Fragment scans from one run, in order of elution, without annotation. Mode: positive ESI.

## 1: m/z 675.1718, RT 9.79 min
mz,intensity
89.065,29
99.085,33
115.080,33
117.095,100
133.090,41
157.127,71
175.136,61
233.178,41
389.253,42
447.296,47
505.334,39
563.377,37
651.432,31
673.447,45

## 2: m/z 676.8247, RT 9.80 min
mz,intensity
99.085,52
115.079,43
117.095,100
157.126,36
175.136,87
363.202,34
389.252,40
447.294,57
505.336,46
563.376,42
621.420,36
673.952,44
674.206,74
674.451,40

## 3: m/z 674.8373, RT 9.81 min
mz,intensity
99.085,35
115.079,36
117.096,100
133.089,41
157.126,72
175.137,81
233.178,55
389.255,55
447.292,64
505.332,47
563.375,61
621.419,42
672.778,76
673.113,79

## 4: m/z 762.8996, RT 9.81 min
mz,intensity
117.095,100
157.126,45
175.137,69
233.178,45
389.253,52
409.269,53
447.293,67
467.312,52
496.331,49
505.335,57
563.378,66
621.421,64
679.462,53
737.502,46

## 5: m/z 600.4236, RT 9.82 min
mz,intensity
115.081,46
117.096,61
175.137,61
313.202,38
371.246,33
389.252,80
390.257,33
419.260,56
424.275,38
447.297,100
453.296,45
505.333,72
563.378,61
593.392,52

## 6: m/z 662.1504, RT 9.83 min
mz,intensity
99.085,29
115.080,40
117.095,100
133.091,36
175.136,75
177.118,31
233.179,38
377.221,32
389.254,56
447.294,66
505.334,63
551.342,28
609.389,31
621.419,30

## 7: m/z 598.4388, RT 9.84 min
mz,intensity
117.095,64
157.106,41
175.137,31
361.220,37
380.247,39
389.252,84
447.294,100
448.297,32
505.335,58
535.353,43
563.380,48
593.388,41
595.394,47
596.920,33

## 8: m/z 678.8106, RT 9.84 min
mz,intensity
99.085,29
117.096,100
175.138,50
380.249,32
389.252,52
421.240,28
425.262,30
438.290,32
447.296,64
454.287,32
505.333,67
563.379,59
621.422,51
653.410,29

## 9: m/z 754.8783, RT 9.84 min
mz,intensity
87.049,46
99.085,46
108.091,30
115.080,36
117.096,100
157.128,53
175.138,81
233.179,57
438.293,29
447.294,38
505.336,45
563.378,36
751.161,44
751.499,36

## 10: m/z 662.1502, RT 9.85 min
mz,intensity
115.081,30
117.095,100
133.090,31
157.126,25
175.136,60
377.214,25
389.253,44
435.259,29
447.292,55
493.302,26
505.335,49
563.378,44
609.385,29
621.420,55

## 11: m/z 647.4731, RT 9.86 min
mz,intensity
99.084,48
115.079,42
117.096,100
133.091,36
157.125,43
175.137,82
233.178,38
389.257,54
447.296,66
449.273,34
505.336,65
563.380,62
621.423,45
623.401,31

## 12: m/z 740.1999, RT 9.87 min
mz,intensity
99.085,33
115.080,37
117.095,100
133.091,45
157.127,36
175.138,65
505.332,22
563.375,22
621.419,23
651.430,21
736.485,40
736.820,33
737.156,42
737.496,39

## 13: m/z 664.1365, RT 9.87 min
mz,intensity
99.085,47
117.096,96
133.090,46
175.136,75
313.199,53
371.242,47
374.231,47
389.253,82
432.269,58
447.294,100
490.314,53
505.336,81
563.375,63
621.420,69

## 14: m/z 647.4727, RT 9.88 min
mz,intensity
99.085,46
115.081,43
117.096,100
157.127,45
175.137,84
233.179,44
389.250,74
410.261,43
439.286,51
447.295,98
505.337,96
507.318,51
563.375,62
621.424,69

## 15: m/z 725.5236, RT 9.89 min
mz,intensity
89.066,20
99.085,36
115.080,29
117.096,100
133.090,34
157.128,47
175.137,67
177.116,30
233.179,28
493.296,20
709.465,21
722.143,25
722.482,39
723.468,19

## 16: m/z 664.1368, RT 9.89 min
mz,intensity
117.095,100
133.091,42
157.125,43
175.137,59
233.177,41
377.215,34
389.254,65
409.267,39
447.297,70
490.314,55
505.336,70
548.359,35
563.376,51
621.419,62

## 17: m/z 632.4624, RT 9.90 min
mz,intensity
117.095,98
133.090,47
175.137,76
233.179,51
313.203,52
389.252,60
405.247,59
447.292,100
463.289,38
504.333,41
505.336,92
521.333,46
563.379,65
621.418,70

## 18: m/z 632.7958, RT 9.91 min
mz,intensity
99.085,43
108.091,38
117.096,92
157.126,44
175.137,73
233.179,48
313.202,46
389.253,100
446.284,63
447.293,85
463.291,41
505.336,79
563.376,65
621.417,70

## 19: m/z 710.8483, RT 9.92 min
mz,intensity
87.048,28
89.065,24
99.085,54
115.080,33
117.096,100
133.090,46
157.127,47
175.136,70
233.182,43
419.263,27
447.292,25
505.329,24
637.417,34
707.471,44

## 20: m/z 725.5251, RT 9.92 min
mz,intensity
87.050,38
99.086,54
115.080,38
117.096,100
157.127,48
175.137,89
233.179,40
447.292,41
505.332,38
563.379,35
621.414,46
679.457,38
721.811,44
722.145,54

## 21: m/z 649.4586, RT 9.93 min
mz,intensity
117.096,99
175.136,57
389.252,68
391.233,45
439.279,71
447.294,100
449.274,40
468.302,51
497.320,46
505.333,65
563.375,85
565.355,43
621.416,62
623.399,45

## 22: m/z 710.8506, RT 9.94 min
mz,intensity
99.085,45
115.080,54
117.096,100
133.091,35
157.126,46
175.137,95
233.179,48
389.248,42
447.293,55
505.335,45
563.375,39
679.455,39
707.469,42
707.803,41

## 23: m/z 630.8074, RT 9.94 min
mz,intensity
115.080,39
117.096,100
175.138,67
233.178,37
347.206,32
389.253,76
405.249,47
446.290,35
447.292,85
463.287,41
505.335,84
563.375,65
579.371,43
621.416,80

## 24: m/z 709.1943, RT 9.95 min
mz,intensity
99.086,37
115.080,34
117.096,100
133.090,57
157.127,36
175.137,59
233.178,51
447.287,40
505.327,47
563.372,33
621.409,29
706.798,57
707.138,79
707.469,87

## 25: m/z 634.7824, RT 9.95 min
mz,intensity
117.096,80
175.136,39
351.226,36
371.243,34
388.248,37
389.253,70
405.247,35
409.267,58
446.288,41
447.294,100
475.310,45
505.334,73
563.379,57
621.418,51

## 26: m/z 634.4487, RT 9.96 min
mz,intensity
99.086,35
117.095,70
175.136,43
380.249,39
389.252,76
409.273,36
438.290,37
446.291,41
447.296,100
463.289,43
475.304,35
505.336,78
563.378,63
621.419,61

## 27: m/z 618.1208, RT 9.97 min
mz,intensity
117.095,100
157.128,38
175.137,44
361.219,44
371.240,37
389.253,64
419.262,49
424.275,35
447.295,88
477.301,47
505.336,69
535.349,55
563.374,58
593.387,43

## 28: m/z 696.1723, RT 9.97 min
mz,intensity
87.049,34
99.085,34
115.080,50
117.096,100
133.090,46
175.136,75
177.117,31
233.178,37
389.253,35
447.296,43
505.338,33
563.380,36
621.422,36
679.463,33

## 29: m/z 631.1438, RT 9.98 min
mz,intensity
87.049,43
117.096,62
175.136,50
331.211,45
389.253,82
405.246,46
417.265,44
446.285,54
447.293,100
505.336,88
521.335,56
563.378,61
579.373,50
621.420,83

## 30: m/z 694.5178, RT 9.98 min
mz,intensity
87.050,41
89.065,39
117.096,100
133.090,45
157.127,46
175.137,63
233.178,64
389.253,39
447.294,60
505.337,50
679.461,39
692.123,54
692.461,68
692.794,54

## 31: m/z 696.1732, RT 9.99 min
mz,intensity
99.086,43
115.080,34
117.096,100
133.091,39
157.124,36
175.137,57
233.177,44
389.251,59
447.294,57
505.335,40
563.377,59
621.420,38
679.466,43
692.792,33

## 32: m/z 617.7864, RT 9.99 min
mz,intensity
115.081,35
117.095,58
175.137,58
233.179,37
389.253,72
419.264,49
424.275,34
447.295,100
477.301,50
505.337,62
511.335,36
535.348,36
563.377,55
593.390,44

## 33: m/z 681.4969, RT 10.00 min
mz,intensity
89.065,39
99.086,55
115.080,41
117.096,100
157.125,56
175.137,96
233.178,40
389.253,54
433.279,41
447.292,64
505.332,44
621.422,41
679.193,39
679.460,95

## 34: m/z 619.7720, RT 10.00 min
mz,intensity
117.095,72
157.127,45
175.139,55
313.203,40
361.221,48
389.253,87
409.268,53
419.265,48
424.274,42
447.295,100
477.303,52
505.332,58
563.377,53
593.389,44

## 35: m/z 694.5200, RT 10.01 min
mz,intensity
117.095,99
157.126,54
175.137,100
233.177,47
389.254,49
447.294,65
505.338,64
563.376,51
621.422,64
653.408,46
679.460,50
692.122,79
692.460,91
692.794,55

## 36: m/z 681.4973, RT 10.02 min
mz,intensity
99.085,39
115.079,33
117.096,100
133.091,40
157.126,32
175.137,62
233.178,41
389.252,48
447.295,58
505.336,53
563.376,44
609.383,29
621.420,48
679.458,56

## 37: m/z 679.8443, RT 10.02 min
mz,intensity
99.086,50
117.095,94
133.090,52
175.138,100
233.179,49
389.250,70
447.293,83
505.337,59
563.380,71
621.417,63
667.423,50
677.443,76
677.782,53
678.122,69

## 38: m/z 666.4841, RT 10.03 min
mz,intensity
99.085,32
117.095,51
157.126,34
175.138,64
233.179,33
419.264,28
447.295,31
505.340,31
621.420,32
651.433,28
663.196,42
663.449,100
663.698,35
663.786,28

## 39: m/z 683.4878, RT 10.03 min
mz,intensity
117.095,85
175.136,64
233.179,40
389.251,62
403.253,44
409.268,56
432.272,42
447.295,100
490.316,43
505.335,68
519.333,46
563.378,55
621.417,58
679.463,48

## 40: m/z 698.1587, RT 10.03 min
mz,intensity
117.096,88
175.137,84
186.128,57
389.252,91
447.295,100
454.288,54
505.335,90
512.333,53
563.378,74
570.366,49
621.418,78
653.411,46
679.458,63
696.469,57

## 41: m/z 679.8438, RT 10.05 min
mz,intensity
117.095,62
157.126,36
175.137,64
233.179,39
389.254,54
409.270,42
447.294,65
505.335,56
563.378,51
621.416,49
667.424,40
677.447,100
677.779,64
678.119,56

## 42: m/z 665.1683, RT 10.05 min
mz,intensity
87.049,49
117.095,82
157.127,72
175.137,89
233.178,52
389.251,44
447.293,78
505.336,70
563.378,44
621.419,64
623.403,44
662.947,90
663.196,95
663.447,100

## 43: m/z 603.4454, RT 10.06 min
mz,intensity
117.095,57
175.137,54
331.216,37
375.235,43
380.253,42
389.255,100
431.281,50
433.278,57
447.296,95
460.802,39
489.322,46
491.318,51
505.338,42
549.355,51

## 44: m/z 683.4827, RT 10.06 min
mz,intensity
117.095,81
157.127,47
175.136,56
389.252,67
403.252,53
432.275,47
438.290,49
447.293,95
461.294,51
505.336,100
519.334,47
563.376,71
621.417,68
679.454,68

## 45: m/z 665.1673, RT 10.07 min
mz,intensity
115.080,36
117.095,95
157.126,37
175.137,63
233.178,44
389.252,60
447.296,73
505.337,65
563.376,53
621.419,51
662.947,50
663.112,52
663.198,65
663.448,100

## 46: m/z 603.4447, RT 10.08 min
mz,intensity
115.081,31
117.094,66
175.136,38
313.207,29
389.254,78
402.264,53
433.282,72
447.294,100
460.302,37
489.323,33
491.320,45
505.339,61
549.360,40
563.377,55

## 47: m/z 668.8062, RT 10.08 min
mz,intensity
99.085,53
115.080,57
117.096,100
175.137,73
389.251,71
410.259,52
438.290,57
439.280,57
447.296,97
468.298,55
497.321,51
505.337,84
563.375,72
621.420,61

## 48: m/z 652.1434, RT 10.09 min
mz,intensity
87.049,37
115.079,40
117.096,100
157.126,49
175.137,55
233.178,54
389.251,65
405.248,36
446.291,37
447.298,76
505.335,59
521.330,36
563.381,57
621.415,41

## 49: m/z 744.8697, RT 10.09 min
mz,intensity
87.049,31
99.086,30
115.080,43
117.095,100
133.090,47
157.126,37
175.137,65
177.116,28
233.178,41
563.376,26
709.478,23
741.150,37
741.492,43
741.835,21

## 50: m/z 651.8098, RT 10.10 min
mz,intensity
115.079,42
117.095,100
157.125,40
175.136,71
233.178,46
388.246,41
389.252,81
405.248,52
447.292,85
463.289,41
505.336,71
563.378,52
621.421,64
637.414,47

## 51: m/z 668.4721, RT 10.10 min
mz,intensity
117.096,100
175.137,61
380.247,42
389.252,77
391.233,44
409.269,44
410.257,43
439.280,64
447.295,86
468.301,43
505.334,88
507.315,45
563.378,59
621.419,63

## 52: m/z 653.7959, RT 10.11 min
mz,intensity
117.096,69
157.126,41
175.137,49
388.246,35
389.255,65
405.247,52
417.265,50
447.291,70
475.311,44
505.335,100
563.373,51
579.372,38
621.417,57
637.415,51

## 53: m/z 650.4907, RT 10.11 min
mz,intensity
99.085,52
117.096,100
175.137,80
389.253,56
405.247,47
447.293,86
463.290,48
504.332,53
505.335,73
521.334,48
563.379,68
579.376,49
621.420,63
637.412,53

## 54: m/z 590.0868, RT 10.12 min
mz,intensity
117.095,54
175.135,34
233.179,25
313.200,26
389.252,71
409.269,41
438.292,31
447.293,100
448.301,26
467.313,25
505.333,75
563.377,67
587.550,94
588.552,48

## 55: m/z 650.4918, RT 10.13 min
mz,intensity
99.086,37
117.096,100
157.127,48
175.136,56
389.252,69
405.247,41
417.264,42
447.293,95
463.287,43
505.334,67
521.331,40
563.378,70
621.418,59
637.413,46

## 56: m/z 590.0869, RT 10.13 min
mz,intensity
117.095,34
175.136,45
313.201,37
380.248,36
389.252,85
409.270,58
438.289,43
447.294,100
467.312,42
505.335,91
506.340,48
563.377,85
587.551,92
588.549,43

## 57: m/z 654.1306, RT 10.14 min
mz,intensity
117.095,75
175.137,71
389.253,92
405.248,69
409.268,61
446.288,62
447.295,98
463.291,48
475.306,54
504.328,44
505.335,100
563.376,83
621.420,71
637.416,47

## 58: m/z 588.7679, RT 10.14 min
mz,intensity
117.095,57
175.136,37
313.202,47
371.241,35
380.245,46
389.254,97
409.268,41
438.291,37
447.293,96
496.331,38
505.338,100
506.340,36
563.379,96
564.384,33

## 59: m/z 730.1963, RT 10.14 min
mz,intensity
87.049,40
99.085,39
115.080,44
117.096,100
133.090,51
157.127,53
175.136,72
233.178,36
389.251,46
447.290,56
563.376,56
621.416,49
726.817,39
727.474,41

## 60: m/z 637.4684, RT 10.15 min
mz,intensity
87.049,45
117.096,91
175.137,78
389.253,70
419.264,66
447.295,100
453.294,44
477.302,73
505.338,86
535.346,46
563.380,69
593.386,55
621.419,92
635.169,65

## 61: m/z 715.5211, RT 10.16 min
mz,intensity
87.049,32
99.087,43
115.079,55
117.095,100
133.090,44
157.127,48
175.138,90
177.118,34
233.177,38
447.292,44
491.320,34
505.335,31
712.140,41
712.477,38

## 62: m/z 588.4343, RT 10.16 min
mz,intensity
117.095,32
313.200,33
331.212,25
380.246,38
389.251,81
409.267,32
429.285,28
438.292,45
447.294,100
467.307,36
505.339,70
525.354,21
563.374,60
564.380,28

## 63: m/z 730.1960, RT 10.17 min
mz,intensity
99.084,40
115.080,37
117.095,100
157.127,49
175.136,56
233.178,46
389.251,58
447.292,56
505.332,43
563.373,47
621.415,47
679.457,45
726.816,44
727.476,37

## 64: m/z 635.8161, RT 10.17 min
mz,intensity
115.081,45
117.096,100
175.137,54
361.223,42
389.253,74
409.272,50
419.262,63
424.275,49
447.294,80
477.303,49
505.336,81
563.377,81
593.388,56
621.419,75

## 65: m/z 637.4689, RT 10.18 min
mz,intensity
117.096,90
157.127,52
175.138,83
233.179,51
389.253,75
409.270,50
419.264,62
447.295,100
477.304,60
505.337,84
511.340,45
535.346,47
563.380,72
621.420,92

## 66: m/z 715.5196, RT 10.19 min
mz,intensity
117.096,100
133.090,33
157.127,47
175.137,79
233.179,31
389.254,33
447.294,42
505.338,41
563.379,32
621.419,32
653.413,34
679.463,36
712.143,36
712.470,30

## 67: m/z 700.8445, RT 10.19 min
mz,intensity
87.050,34
99.086,47
115.080,48
117.096,100
157.127,53
175.138,56
233.177,32
389.252,34
447.293,33
563.379,31
621.424,34
667.429,33
697.466,36
698.452,30

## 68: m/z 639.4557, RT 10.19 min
mz,intensity
117.096,71
175.138,57
389.253,100
409.268,48
419.263,71
424.276,53
447.295,96
453.296,52
477.306,49
482.315,47
505.335,81
563.380,54
593.391,51
621.419,61

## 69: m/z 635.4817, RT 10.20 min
mz,intensity
117.096,89
175.137,77
233.178,41
389.252,72
395.253,44
419.266,73
447.295,100
453.296,42
477.305,73
505.335,79
535.350,54
563.378,69
593.392,46
621.420,73

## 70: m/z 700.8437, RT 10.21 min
mz,intensity
99.085,46
115.080,39
117.096,100
157.127,43
175.137,61
389.253,49
447.297,50
505.334,44
563.377,46
609.381,38
621.421,46
667.431,37
679.460,42
697.800,37

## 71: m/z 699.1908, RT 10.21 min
mz,intensity
99.086,34
117.095,100
133.092,37
157.127,54
175.137,86
233.179,36
389.252,58
447.296,58
505.334,50
563.376,38
621.416,36
696.795,51
697.129,56
697.466,65

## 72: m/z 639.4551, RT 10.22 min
mz,intensity
117.095,92
380.250,60
389.252,100
419.264,71
424.275,78
447.292,93
453.295,73
482.315,56
505.337,89
563.379,53
593.387,58
621.419,62
637.189,52
637.432,51

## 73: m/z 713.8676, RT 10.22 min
mz,intensity
117.096,94
175.137,71
233.177,41
389.253,46
447.296,57
505.334,47
563.378,53
621.422,44
679.460,51
710.729,47
710.983,40
711.468,98
711.806,100
712.139,66

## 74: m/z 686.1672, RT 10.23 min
mz,intensity
87.049,36
99.085,54
117.095,100
157.127,45
175.138,63
409.271,34
419.263,34
447.295,54
505.333,42
607.409,33
621.421,44
651.430,38
679.458,39
683.125,44

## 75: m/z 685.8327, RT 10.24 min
mz,intensity
99.086,50
117.095,100
157.126,46
175.137,77
233.179,38
389.253,41
439.278,38
447.294,47
505.332,55
563.381,47
621.415,46
679.459,45
682.790,39
683.457,37

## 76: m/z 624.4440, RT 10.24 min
mz,intensity
117.095,51
175.136,31
313.200,33
375.237,35
389.252,58
433.279,56
447.293,70
489.321,32
505.336,43
549.359,32
563.379,50
607.402,40
621.422,57
622.031,100

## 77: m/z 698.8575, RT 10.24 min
mz,intensity
117.096,81
157.126,46
175.137,71
233.178,46
389.252,42
447.295,61
461.292,42
490.316,41
505.338,59
563.377,55
621.421,56
679.460,59
696.796,99
697.130,100

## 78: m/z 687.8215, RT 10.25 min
mz,intensity
99.086,58
115.080,59
117.095,86
157.126,78
175.137,78
233.178,64
389.254,100
410.258,60
447.294,86
505.335,85
563.380,66
621.422,65
679.459,71
681.434,62

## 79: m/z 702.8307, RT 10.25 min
mz,intensity
117.095,74
175.135,47
374.230,45
389.253,80
409.268,61
432.271,64
447.294,100
461.292,73
490.313,57
505.335,78
563.379,75
621.416,57
667.428,52
679.461,69

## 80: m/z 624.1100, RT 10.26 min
mz,intensity
117.096,74
375.237,51
389.252,67
431.280,48
433.278,74
438.290,43
447.294,87
491.321,57
505.338,71
549.363,59
563.380,53
607.398,48
621.416,62
622.028,100

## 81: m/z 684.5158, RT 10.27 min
mz,intensity
99.086,49
115.080,50
117.096,100
175.137,87
389.255,69
410.259,48
447.294,73
505.334,73
563.377,65
621.420,73
679.462,78
681.442,64
682.118,67
682.458,87

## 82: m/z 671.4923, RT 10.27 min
mz,intensity
99.085,51
117.096,85
157.126,64
175.136,100
233.179,67
389.253,66
447.296,90
463.288,51
505.333,82
563.382,68
579.372,58
621.420,82
637.412,55
668.447,55

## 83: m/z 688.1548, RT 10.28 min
mz,intensity
117.096,91
175.137,85
381.240,58
389.254,89
410.258,70
438.287,57
439.280,63
447.294,100
468.303,62
497.321,60
505.337,88
563.378,88
621.417,76
679.458,69

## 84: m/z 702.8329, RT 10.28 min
mz,intensity
117.096,73
133.091,43
175.136,52
389.252,58
403.251,46
447.295,100
461.294,52
490.316,59
505.336,74
519.336,44
563.376,76
621.421,65
667.423,45
679.462,56

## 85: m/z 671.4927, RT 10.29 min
mz,intensity
99.084,46
115.080,36
117.095,100
157.126,41
175.137,66
233.178,36
389.251,56
447.294,74
505.334,67
521.331,44
563.377,51
579.371,33
621.420,56
637.413,34

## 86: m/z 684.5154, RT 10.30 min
mz,intensity
117.096,62
175.137,54
389.252,45
409.269,39
447.292,71
497.324,40
505.337,51
563.378,50
621.418,41
679.459,51
681.444,39
682.123,59
682.454,100
682.793,46

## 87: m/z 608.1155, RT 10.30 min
mz,intensity
117.096,47
175.138,33
313.203,29
380.249,29
389.253,79
409.269,36
438.292,50
447.295,100
467.312,25
505.335,90
506.339,31
525.351,24
563.378,82
564.378,27

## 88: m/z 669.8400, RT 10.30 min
mz,intensity
115.081,50
117.096,100
175.137,73
233.178,43
380.249,43
389.254,62
405.247,46
409.269,45
446.290,46
447.295,95
505.335,74
563.377,55
621.418,60
637.415,44

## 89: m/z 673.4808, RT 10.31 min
mz,intensity
117.095,87
175.137,62
389.252,61
405.248,53
409.270,65
417.266,57
438.293,49
447.294,100
475.312,52
505.337,85
521.327,50
533.349,44
563.375,62
621.419,67

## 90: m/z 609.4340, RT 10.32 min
mz,intensity
117.095,43
175.137,32
313.201,27
331.210,32
371.243,33
380.249,32
389.253,76
409.269,44
438.291,45
447.295,100
467.311,41
496.332,30
505.337,71
563.376,68

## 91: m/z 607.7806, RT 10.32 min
mz,intensity
117.096,40
175.137,36
186.128,28
233.178,27
313.204,35
380.247,39
389.253,86
409.270,51
438.291,49
447.295,100
467.311,45
496.330,28
505.336,95
563.376,92

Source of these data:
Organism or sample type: Mus musculus
Mass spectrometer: impact
Material: feces
Treatment: Trypanosoma cruzi infection (CL+Luc)
Time: day 0 post-infection
Infection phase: pre
Latitude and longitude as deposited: 32.84 N, 117.26 W
Extract: 50% methanol
Method: LC-MS C18 positive ESI, maXis Impact
Health: Chagas disease (infected)
Repository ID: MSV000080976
